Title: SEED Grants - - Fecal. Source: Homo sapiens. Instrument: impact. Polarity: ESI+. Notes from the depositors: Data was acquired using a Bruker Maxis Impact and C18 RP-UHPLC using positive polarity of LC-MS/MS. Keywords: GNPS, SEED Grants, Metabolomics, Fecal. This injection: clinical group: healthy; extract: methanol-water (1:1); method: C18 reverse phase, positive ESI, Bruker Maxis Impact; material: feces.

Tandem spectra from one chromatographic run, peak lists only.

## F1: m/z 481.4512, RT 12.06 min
90.975;4
464.418;4
478.438;18
479.258;5
479.442;19
481.453;100

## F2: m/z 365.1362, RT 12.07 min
90.977;72
158.964;36
163.074;5
226.952;20
243.102;4
363.217;3
365.136;100

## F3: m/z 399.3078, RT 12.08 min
129.987;6
261.108;3
399.308;100

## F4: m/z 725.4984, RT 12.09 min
706.153;93
706.487;100
706.822;57
707.156;27
707.488;10
707.822;3
725.500;27

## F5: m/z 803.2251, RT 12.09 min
90.975;2
158.964;2
226.952;8
706.144;2
707.160;2
783.538;11
783.877;15
784.213;12
784.548;4
803.224;100

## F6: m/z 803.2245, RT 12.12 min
90.976;2
226.951;9
706.155;2
706.501;2
706.818;2
783.540;12
783.875;12
784.209;6
784.545;4
803.225;100

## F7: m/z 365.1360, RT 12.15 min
90.976;100
158.964;64
184.887;3
226.953;31
365.136;30
